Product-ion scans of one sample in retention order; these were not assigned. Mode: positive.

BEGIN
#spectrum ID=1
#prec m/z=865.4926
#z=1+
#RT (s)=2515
MZ | norm. int.
463.2749 | 467
464.3282 | 122
481.3779 | 55
509.2562 | 999
510.3491 | 268
527.4088 | 49
847.5444 | 90
848.6677 | 36
END

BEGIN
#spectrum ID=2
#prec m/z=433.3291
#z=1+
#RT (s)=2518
MZ | norm. int.
85.0415 | 619
99.0379 | 235
127.0014 | 930
141.0186 | 996
148.9530 | 125
166.9337 | 47
273.7916 | 21
275.0718 | 956
289.0494 | 999
293.1365 | 501
307.1474 | 500
321.0171 | 33
415.3999 | 45
END

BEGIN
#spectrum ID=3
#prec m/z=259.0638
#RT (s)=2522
MZ | norm. int.
99.0725 | 22
113.0676 | 56
115.0328 | 64
119.0291 | 22
134.9840 | 188
141.0676 | 26
147.1824 | 53
157.0308 | 260
161.1824 | 59
163.1959 | 60
167.1140 | 131
173.1480 | 24
175.0831 | 108
176.1817 | 99
177.0248 | 126
185.0932 | 104
189.1403 | 60
198.9876 | 596
199.9529 | 52
201.1501 | 202
203.2453 | 121
207.0685 | 26
213.1100 | 89
215.2254 | 71
217.1795 | 517
218.0438 | 115
223.2171 | 356
227.2300 | 44
229.2647 | 59
229.8715 | 43
241.2047 | 999
242.1912 | 284
250.7389 | 221
END

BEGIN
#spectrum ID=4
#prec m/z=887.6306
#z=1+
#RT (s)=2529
MZ | norm. int.
129.1434 | 45
164.9305 | 59
176.9031 | 38
188.8426 | 42
188.8601 | 42
196.0193 | 42
201.2221 | 45
219.9156 | 45
235.8543 | 42
247.1870 | 38
428.7461 | 46
455.3146 | 202
463.2191 | 857
509.2030 | 999
553.0537 | 43
623.8093 | 43
670.9092 | 46
786.9553 | 47
820.3580 | 44
847.6716 | 42
END

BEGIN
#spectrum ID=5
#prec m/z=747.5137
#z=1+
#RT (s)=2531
MZ | norm. int.
97.0855 | 23
114.0630 | 24
124.9375 | 55
139.1092 | 20
142.9483 | 33
155.8751 | 25
181.2259 | 27
184.0729 | 999
185.0771 | 122
225.1240 | 23
419.0285 | 22
463.2189 | 212
464.2269 | 54
465.0525 | 23
465.2368 | 69
466.2467 | 38
485.7221 | 24
508.9812 | 25
END

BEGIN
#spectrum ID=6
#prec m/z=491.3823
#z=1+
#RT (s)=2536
MZ | norm. int.
151.0826 | 36
196.0875 | 24
209.1506 | 20
221.1178 | 28
239.1878 | 42
251.7358 | 24
263.1945 | 35
270.2630 | 60
277.2295 | 27
303.2173 | 20
309.2532 | 22
325.3466 | 22
335.3863 | 33
361.3259 | 26
363.9285 | 24
377.3412 | 21
403.0579 | 38
407.1557 | 36
431.3837 | 179
433.4771 | 152
435.3480 | 36
447.5150 | 29
449.2264 | 39
450.2612 | 25
455.3610 | 80
459.3959 | 38
463.3911 | 37
473.4171 | 999
474.4937 | 157
480.0215 | 20
483.3204 | 37
END

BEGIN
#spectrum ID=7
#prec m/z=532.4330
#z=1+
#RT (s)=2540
MZ | norm. int.
177.1820 | 43
193.1856 | 44
241.1934 | 41
276.2770 | 48
334.1028 | 72
378.3818 | 99
395.2422 | 54
411.0434 | 51
413.3879 | 42
414.1422 | 40
422.1731 | 63
431.2029 | 58
433.2770 | 929
434.4498 | 58
435.3863 | 44
441.2512 | 70
446.4951 | 46
448.1517 | 137
450.0488 | 55
451.0798 | 138
456.8526 | 44
459.1702 | 50
471.8460 | 145
472.7465 | 41
473.5573 | 144
474.5092 | 204
480.4725 | 46
487.7000 | 166
489.5477 | 72
490.5352 | 77
497.2637 | 45
502.6687 | 101
514.3870 | 999
515.4116 | 854
523.8484 | 140
524.9482 | 40
END

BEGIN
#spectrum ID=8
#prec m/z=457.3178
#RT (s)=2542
MZ | norm. int.
173.1548 | 83
188.1409 | 136
229.1602 | 172
253.1582 | 174
267.2247 | 99
272.2165 | 188
287.2201 | 77
307.2138 | 77
313.3680 | 81
316.2632 | 160
317.1856 | 139
325.1878 | 234
330.1580 | 104
331.2261 | 241
337.3199 | 104
349.2559 | 89
359.4272 | 78
369.4397 | 74
372.1862 | 195
373.1005 | 99
375.3673 | 172
377.2776 | 180
380.8385 | 87
383.3163 | 91
397.3178 | 433
398.1021 | 103
399.1355 | 451
400.0351 | 162
401.4117 | 209
411.7090 | 194
414.4056 | 79
429.3094 | 137
438.4449 | 125
439.3634 | 999
440.4281 | 303
441.3604 | 117
END

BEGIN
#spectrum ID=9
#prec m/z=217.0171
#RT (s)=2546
MZ | norm. int.
111.1185 | 32
114.0981 | 100
115.0296 | 36
129.0077 | 24
147.1650 | 38
155.0331 | 456
157.0480 | 999
158.1364 | 62
159.1428 | 56
161.0466 | 23
173.0774 | 773
175.1907 | 74
176.0180 | 146
189.2010 | 91
197.9209 | 23
199.0921 | 715
END

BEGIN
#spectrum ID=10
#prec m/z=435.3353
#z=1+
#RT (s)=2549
MZ | norm. int.
85.1035 | 468
99.0767 | 176
100.0997 | 91
126.9787 | 607
127.9765 | 476
129.0804 | 70
141.0608 | 555
142.0243 | 512
143.1233 | 162
149.0185 | 77
151.0759 | 79
275.0605 | 289
276.0767 | 552
277.1564 | 693
289.1170 | 306
290.1306 | 696
291.1186 | 736
293.2162 | 79
294.1278 | 200
295.1429 | 237
308.3280 | 162
309.2020 | 276
321.0002 | 100
322.8387 | 213
324.6993 | 167
350.1056 | 65
351.0728 | 130
369.3114 | 118
375.3609 | 169
377.3591 | 247
379.3035 | 85
391.3571 | 59
393.3713 | 118
399.4129 | 119
417.3441 | 999
418.3971 | 172
END

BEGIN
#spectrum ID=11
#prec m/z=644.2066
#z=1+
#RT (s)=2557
MZ | norm. int.
207.0913 | 32
222.9940 | 39
225.1239 | 67
235.0998 | 34
257.0400 | 34
299.1394 | 28
353.2165 | 49
355.1198 | 190
356.1564 | 41
357.0850 | 144
371.1910 | 197
372.2665 | 166
373.1612 | 325
446.0158 | 96
447.1659 | 224
459.4072 | 32
474.3382 | 37
489.2490 | 30
532.5405 | 27
546.4752 | 45
557.1671 | 34
559.0604 | 38
561.2607 | 56
562.7684 | 28
579.2147 | 75
585.7922 | 53
593.7347 | 85
595.1013 | 999
600.6204 | 74
601.7192 | 66
609.1896 | 276
619.4208 | 34
625.5553 | 85
626.4863 | 352
627.5218 | 270
635.5582 | 90
END

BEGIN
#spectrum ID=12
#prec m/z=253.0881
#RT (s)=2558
MZ | norm. int.
95.1219 | 37
97.1307 | 29
98.9476 | 20
109.1444 | 59
111.0356 | 44
113.0326 | 23
115.0965 | 21
121.1457 | 27
123.1051 | 53
128.8716 | 45
137.0225 | 49
138.1493 | 222
149.0954 | 34
151.0405 | 28
153.1962 | 47
165.1828 | 46
169.0633 | 90
175.0695 | 55
177.1528 | 39
178.1667 | 49
192.1629 | 30
193.0164 | 314
194.1924 | 50
195.0699 | 784
196.1439 | 227
197.1535 | 24
199.1761 | 29
207.1344 | 180
210.9849 | 839
217.2053 | 164
225.2812 | 52
235.2067 | 999
236.2632 | 154
END

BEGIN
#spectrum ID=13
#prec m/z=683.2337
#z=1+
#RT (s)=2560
MZ | norm. int.
221.0881 | 51
264.2023 | 999
283.2888 | 110
300.3206 | 51
323.2552 | 64
364.4259 | 226
365.3214 | 156
370.4537 | 56
397.2781 | 81
429.0444 | 163
486.9224 | 74
489.1774 | 164
502.5600 | 997
503.5661 | 280
504.5886 | 100
515.4415 | 57
520.5334 | 205
521.6655 | 77
525.9557 | 71
594.8703 | 71
598.4546 | 151
599.2048 | 126
601.5900 | 86
612.4422 | 57
623.3803 | 336
625.5932 | 338
626.8857 | 91
629.1614 | 73
638.5169 | 112
641.2582 | 116
646.4754 | 66
653.3571 | 123
664.6364 | 376
665.5301 | 696
666.5314 | 195
674.4822 | 56
END

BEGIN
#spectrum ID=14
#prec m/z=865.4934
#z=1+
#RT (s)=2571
MZ | norm. int.
463.2540 | 392
464.2213 | 56
481.3091 | 21
509.2286 | 999
510.2283 | 165
527.3329 | 30
847.5438 | 45
848.5671 | 20
END

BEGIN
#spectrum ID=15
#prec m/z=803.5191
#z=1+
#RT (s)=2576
MZ | norm. int.
95.0844 | 57
110.9771 | 59
132.1632 | 55
134.9089 | 50
150.0626 | 54
184.0729 | 735
185.0768 | 83
193.8890 | 63
227.2423 | 52
311.2359 | 227
319.0891 | 58
321.3680 | 56
330.7993 | 62
339.2889 | 999
343.6875 | 72
385.2712 | 147
397.3236 | 58
420.8203 | 61
638.9829 | 53
714.0369 | 62
END

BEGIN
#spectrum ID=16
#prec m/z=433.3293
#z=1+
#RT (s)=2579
MZ | norm. int.
85.0373 | 440
99.1170 | 203
127.0122 | 705
141.0350 | 798
148.9276 | 170
275.1223 | 843
289.0662 | 999
293.1267 | 295
307.1416 | 320
415.3505 | 37
END

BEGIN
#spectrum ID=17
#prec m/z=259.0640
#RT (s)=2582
MZ | norm. int.
65.0434 | 28
99.1115 | 47
108.9685 | 56
114.9142 | 109
119.0876 | 36
123.0868 | 112
135.0422 | 162
149.1191 | 152
156.9395 | 132
159.0678 | 46
161.1384 | 72
171.1713 | 44
175.1864 | 86
177.1452 | 124
183.1875 | 42
185.1375 | 168
187.1400 | 112
193.1948 | 160
199.1092 | 141
201.1219 | 140
215.0722 | 183
217.1061 | 405
217.9325 | 68
223.2666 | 104
224.1866 | 29
231.1280 | 85
241.1513 | 999
242.0742 | 70
END

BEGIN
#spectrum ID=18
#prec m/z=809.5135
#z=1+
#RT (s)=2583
MZ | norm. int.
98.8745 | 63
104.9714 | 52
114.0138 | 55
184.0730 | 999
185.0767 | 97
191.8356 | 49
214.0063 | 81
244.8863 | 53
301.9015 | 61
386.0488 | 57
397.4011 | 52
463.8292 | 58
477.9654 | 52
498.9177 | 69
658.5034 | 62
674.9860 | 65
END

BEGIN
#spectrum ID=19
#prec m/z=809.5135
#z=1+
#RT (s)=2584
MZ | norm. int.
183.9953 | 257
343.3580 | 125
387.4479 | 117
443.0747 | 92
469.2568 | 77
478.1426 | 89
549.5873 | 207
623.6089 | 135
624.6561 | 902
625.8127 | 106
626.9191 | 222
637.6140 | 74
650.4885 | 82
663.4829 | 76
668.5069 | 107
690.7223 | 97
711.7922 | 117
712.6870 | 101
724.4637 | 500
725.4229 | 164
748.4435 | 83
749.5227 | 237
750.5688 | 616
751.5491 | 491
766.5820 | 88
774.0151 | 163
779.1055 | 88
780.1530 | 89
787.6988 | 98
791.5467 | 999
792.3428 | 136
793.6606 | 97
799.8165 | 146
800.4636 | 95
801.1289 | 72
809.5175 | 938
END

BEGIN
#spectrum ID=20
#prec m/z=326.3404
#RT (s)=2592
MZ | norm. int.
85.0725 | 44
111.0864 | 67
112.1090 | 41
128.8743 | 76
133.0703 | 76
139.0803 | 77
162.1204 | 49
163.1273 | 78
165.0986 | 52
168.0728 | 35
174.9268 | 164
183.1524 | 37
187.1813 | 44
192.1157 | 52
206.7868 | 43
208.0030 | 39
210.1148 | 37
226.2234 | 81
238.1805 | 123
241.0573 | 132
245.0240 | 52
249.2538 | 62
251.0368 | 851
251.9911 | 44
253.1792 | 66
266.1867 | 318
267.1513 | 314
268.2301 | 124
269.1102 | 85
278.9722 | 49
280.2435 | 61
282.1574 | 63
284.3368 | 100
290.3624 | 169
308.2528 | 999
309.1954 | 473
END

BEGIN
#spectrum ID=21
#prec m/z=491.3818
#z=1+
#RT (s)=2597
MZ | norm. int.
125.0100 | 25
133.0281 | 50
137.1148 | 24
221.2509 | 29
237.2172 | 21
270.3031 | 32
289.2188 | 32
291.2236 | 28
297.2619 | 24
307.3671 | 44
309.9741 | 22
333.0849 | 29
349.3394 | 27
363.4381 | 24
389.3447 | 38
391.0343 | 25
406.2440 | 42
407.0428 | 30
411.4105 | 32
413.3622 | 22
417.4494 | 73
418.3871 | 34
431.3485 | 245
433.4334 | 103
435.3997 | 24
445.5155 | 61
447.4058 | 53
449.7289 | 48
455.4442 | 133
463.9342 | 36
469.8343 | 53
473.4702 | 999
474.4888 | 278
475.4875 | 37
482.0207 | 36
483.1381 | 65
END

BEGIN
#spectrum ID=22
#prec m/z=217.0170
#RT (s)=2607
MZ | norm. int.
107.0185 | 35
111.0364 | 59
114.0469 | 40
114.9726 | 93
129.0318 | 129
155.0684 | 501
156.0938 | 26
157.0848 | 999
158.0463 | 226
161.0814 | 37
173.1029 | 656
173.9704 | 26
175.0420 | 89
175.9874 | 274
189.2453 | 36
197.2036 | 27
198.1249 | 43
199.0959 | 639
200.1063 | 56
END

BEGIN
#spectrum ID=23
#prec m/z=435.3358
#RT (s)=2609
MZ | norm. int.
85.0785 | 212
86.0603 | 112
99.0898 | 65
100.0642 | 70
127.0202 | 315
128.1476 | 233
129.0639 | 64
137.0353 | 56
141.1171 | 241
142.1303 | 251
148.9645 | 67
165.0485 | 63
191.2463 | 53
274.9569 | 177
276.0596 | 380
277.1559 | 530
289.3183 | 140
290.1863 | 250
291.1996 | 379
294.2586 | 61
295.2078 | 131
308.2766 | 56
309.2841 | 131
322.9048 | 194
324.3154 | 83
350.9027 | 89
369.3891 | 100
375.2686 | 144
377.3385 | 199
391.4171 | 62
393.3777 | 82
399.3846 | 86
416.5125 | 79
417.3466 | 999
418.3854 | 205
435.3329 | 664
END

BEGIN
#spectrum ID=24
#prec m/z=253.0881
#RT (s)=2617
MZ | norm. int.
59.0432 | 235
94.9984 | 31
108.9794 | 48
112.1255 | 30
123.0003 | 55
127.0049 | 25
135.0354 | 27
137.1606 | 24
138.0569 | 79
139.1804 | 41
141.0479 | 23
147.0135 | 30
151.0859 | 20
153.0424 | 29
155.1550 | 31
161.0418 | 21
165.0938 | 27
168.9504 | 49
175.1160 | 24
178.0201 | 26
179.0885 | 21
189.1544 | 55
193.0790 | 490
194.9474 | 518
196.1570 | 244
197.1399 | 59
207.0622 | 138
210.9501 | 603
217.2435 | 219
221.0869 | 22
225.2154 | 43
235.1055 | 999
236.1577 | 152
END

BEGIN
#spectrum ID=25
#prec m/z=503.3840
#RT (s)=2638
MZ | norm. int.
181.0337 | 63
219.1071 | 59
234.1722 | 54
281.1276 | 176
297.2814 | 83
305.2025 | 50
308.9191 | 75
314.1398 | 53
323.2903 | 64
335.2945 | 73
341.2153 | 91
360.3953 | 86
362.1684 | 63
375.6817 | 52
377.3542 | 109
397.8140 | 50
415.3293 | 157
418.0132 | 91
421.3951 | 122
439.3592 | 54
440.4838 | 80
443.6813 | 127
444.6552 | 170
445.4341 | 143
447.4144 | 166
449.5285 | 55
457.4917 | 143
458.7126 | 163
459.5038 | 83
464.8332 | 55
467.4150 | 144
472.3362 | 50
485.3562 | 999
486.4566 | 717
487.4187 | 98
492.5598 | 78
END

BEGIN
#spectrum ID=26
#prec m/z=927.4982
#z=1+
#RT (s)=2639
MZ | norm. int.
286.9555 | 999
287.9135 | 39
663.5314 | 81
664.5743 | 23
671.4405 | 66
842.6627 | 84
909.6537 | 40
END

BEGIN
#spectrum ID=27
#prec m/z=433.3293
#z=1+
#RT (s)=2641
MZ | norm. int.
85.0607 | 315
99.0459 | 153
127.0039 | 495
141.0287 | 590
148.9373 | 307
275.0528 | 999
289.0744 | 972
293.1104 | 136
307.1721 | 138
415.3408 | 55
416.3202 | 22
END

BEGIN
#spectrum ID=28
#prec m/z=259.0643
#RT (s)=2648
MZ | norm. int.
120.9268 | 77
128.9936 | 56
133.1492 | 32
139.1449 | 21
147.0579 | 61
149.1226 | 128
156.9859 | 66
159.0560 | 94
161.2118 | 52
163.1485 | 42
170.9013 | 154
175.1030 | 119
177.2120 | 95
189.1201 | 50
197.1541 | 59
199.1321 | 328
200.1300 | 76
201.1712 | 22
202.1622 | 172
214.0045 | 87
217.1139 | 280
218.0036 | 59
241.2297 | 999
242.2262 | 386
249.1447 | 93
END

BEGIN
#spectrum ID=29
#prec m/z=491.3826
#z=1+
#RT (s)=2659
MZ | norm. int.
123.1534 | 22
133.0984 | 24
155.0370 | 136
181.1532 | 24
193.1064 | 27
197.1871 | 40
247.2025 | 29
291.1956 | 28
305.2563 | 28
307.1770 | 34
367.4314 | 24
389.3188 | 37
393.3678 | 23
403.1817 | 49
407.1590 | 24
417.4248 | 48
419.4863 | 24
429.3200 | 38
430.2025 | 55
431.4854 | 130
432.3011 | 45
433.3234 | 96
434.1308 | 29
435.5024 | 76
438.4459 | 26
447.4681 | 38
449.7681 | 78
453.3168 | 27
455.3481 | 152
459.4100 | 23
461.3835 | 38
469.0269 | 31
473.5424 | 999
474.5038 | 95
482.3759 | 26
483.2116 | 36
END

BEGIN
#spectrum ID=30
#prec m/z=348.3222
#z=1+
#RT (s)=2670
MZ | norm. int.
109.0838 | 46
178.8789 | 41
208.2569 | 46
282.0557 | 45
348.3229 | 999
END

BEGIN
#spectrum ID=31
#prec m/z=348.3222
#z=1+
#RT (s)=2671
MZ | norm. int.
107.9651 | 35
109.1069 | 31
110.0132 | 55
123.0528 | 70
135.1010 | 48
152.0935 | 33
165.1555 | 45
175.0634 | 59
179.0555 | 40
188.1222 | 107
192.1183 | 63
208.2400 | 60
212.1593 | 24
221.0349 | 26
221.7748 | 36
224.0924 | 41
243.2407 | 60
250.0893 | 26
263.1141 | 48
272.3371 | 40
273.0243 | 42
277.1696 | 24
286.2948 | 58
288.1714 | 25
289.2926 | 83
290.2320 | 68
302.3002 | 127
303.2731 | 99
305.1603 | 22
307.1231 | 34
312.2667 | 70
313.2583 | 24
327.9612 | 37
330.3695 | 999
331.2411 | 409
340.2602 | 47
END

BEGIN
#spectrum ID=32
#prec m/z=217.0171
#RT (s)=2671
MZ | norm. int.
92.9325 | 8
98.0631 | 7
111.0437 | 65
114.0906 | 34
129.0540 | 9
131.8605 | 7
152.0006 | 8
155.0701 | 289
157.0964 | 29
161.0954 | 10
173.0805 | 149
175.1102 | 10
175.1467 | 9
175.9843 | 14
177.0079 | 25
187.0044 | 15
193.0226 | 12
199.0960 | 33
217.0177 | 999
END

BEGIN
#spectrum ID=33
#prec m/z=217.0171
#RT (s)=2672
MZ | norm. int.
74.1046 | 26
111.0016 | 35
114.0836 | 61
115.0990 | 76
118.9422 | 45
121.0679 | 26
126.1675 | 29
129.1099 | 34
133.0954 | 22
151.1495 | 46
155.0414 | 547
157.0818 | 999
158.0685 | 130
161.1246 | 98
170.1805 | 23
173.1297 | 687
175.1727 | 94
176.0699 | 232
187.1624 | 29
199.0951 | 557
END

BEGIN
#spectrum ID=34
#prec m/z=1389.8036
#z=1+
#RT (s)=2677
MZ | norm. int.
483.3052 | 167
512.2092 | 422
699.6488 | 78
718.6941 | 81
773.2146 | 153
798.1962 | 103
849.6637 | 151
861.0544 | 118
878.4849 | 156
879.5800 | 72
880.9061 | 120
882.5977 | 134
903.6659 | 109
904.5957 | 82
928.5844 | 79
953.8262 | 77
1022.5051 | 57
1063.7109 | 127
1101.2681 | 91
1132.9357 | 243
1150.4331 | 125
1227.9166 | 204
1228.8478 | 144
1243.7488 | 218
1248.5222 | 79
1302.3660 | 128
1305.7770 | 102
1315.8987 | 155
1319.7003 | 211
1345.5198 | 153
1347.6012 | 106
1354.0231 | 175
1359.1096 | 181
1366.4679 | 72
1371.8698 | 999
1373.0458 | 158
END

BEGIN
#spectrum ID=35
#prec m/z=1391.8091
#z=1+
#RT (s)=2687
MZ | norm. int.
513.4192 | 138
561.5175 | 89
639.4785 | 90
641.8036 | 129
684.9424 | 198
774.3176 | 125
775.5463 | 113
799.4578 | 90
862.4503 | 107
879.5527 | 134
889.7266 | 294
903.6389 | 516
925.7338 | 81
965.5522 | 215
988.5613 | 342
989.8821 | 108
1023.0695 | 269
1023.6945 | 305
1024.8339 | 432
1087.3884 | 301
1113.2794 | 504
1140.7812 | 146
1144.9712 | 377
1166.7817 | 238
1187.4962 | 192
1206.9135 | 134
1220.3932 | 363
1221.5522 | 232
1227.9707 | 289
1286.7983 | 551
1318.0558 | 124
1321.6038 | 115
1333.1097 | 130
1347.8007 | 465
1360.2996 | 999
1373.9727 | 264
END

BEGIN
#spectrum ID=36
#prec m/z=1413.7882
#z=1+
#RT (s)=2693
MZ | norm. int.
696.2528 | 16
697.3809 | 12
901.6345 | 16
1266.8024 | 64
1267.7908 | 35
1268.8279 | 14
1413.7683 | 999
END

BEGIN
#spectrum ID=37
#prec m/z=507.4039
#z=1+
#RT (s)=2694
MZ | norm. int.
225.0010 | 69
243.0213 | 62
252.2676 | 35
253.1525 | 54
263.1923 | 28
307.3189 | 32
309.2712 | 24
335.2898 | 27
337.2327 | 37
345.1264 | 29
367.2702 | 35
381.4678 | 28
387.3134 | 34
395.2022 | 69
407.4284 | 54
409.2443 | 67
417.4727 | 26
419.3555 | 109
421.2850 | 29
422.9655 | 41
425.1126 | 46
433.3437 | 36
435.6520 | 33
443.5064 | 27
447.5194 | 110
448.4565 | 74
449.7045 | 128
450.5090 | 59
461.4054 | 58
472.4619 | 36
475.4252 | 38
477.3311 | 84
488.4881 | 53
489.4537 | 999
490.4043 | 253
498.8900 | 27
END

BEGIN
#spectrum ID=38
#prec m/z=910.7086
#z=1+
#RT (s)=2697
MZ | norm. int.
533.5461 | 326
535.4106 | 261
545.4910 | 305
622.7369 | 485
647.3414 | 319
649.8659 | 494
650.6594 | 742
651.8480 | 301
711.7462 | 403
723.5604 | 205
726.6267 | 230
739.4648 | 327
742.2626 | 220
749.5360 | 204
760.0367 | 246
771.3967 | 494
774.0797 | 194
809.6037 | 397
814.0124 | 214
821.2635 | 319
824.0577 | 275
826.3526 | 403
848.4908 | 351
850.8174 | 274
851.5972 | 438
859.4357 | 218
867.9495 | 214
870.6320 | 269
874.6980 | 422
875.7426 | 324
879.0527 | 262
880.1873 | 645
892.1662 | 264
892.8451 | 745
893.6451 | 999
899.7776 | 483
END

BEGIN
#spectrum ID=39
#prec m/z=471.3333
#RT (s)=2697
MZ | norm. int.
171.0051 | 48
172.0082 | 22
189.0156 | 30
329.1718 | 221
330.1753 | 426
331.1784 | 62
471.3340 | 999
END

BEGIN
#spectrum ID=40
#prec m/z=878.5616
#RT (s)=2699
MZ | norm. int.
286.8768 | 999
305.0414 | 27
461.2951 | 27
536.6328 | 36
577.7692 | 44
579.5782 | 68
605.7761 | 74
623.4058 | 40
631.2794 | 33
679.5933 | 24
717.5603 | 49
728.6260 | 25
778.0917 | 23
791.6284 | 91
792.7254 | 40
806.4880 | 22
818.6368 | 97
819.5680 | 81
820.5947 | 68
825.5707 | 34
836.4191 | 45
842.7493 | 38
859.2642 | 23
860.6394 | 182
861.4819 | 81
END

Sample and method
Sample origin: Homo sapiens
MS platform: LTQ Orbitrap Velos
Material: Calu-3 2B4 cells
Time: 0 hours
Method: lipidomics, positive mode
Treatment: icMERS-CoV infection
Study: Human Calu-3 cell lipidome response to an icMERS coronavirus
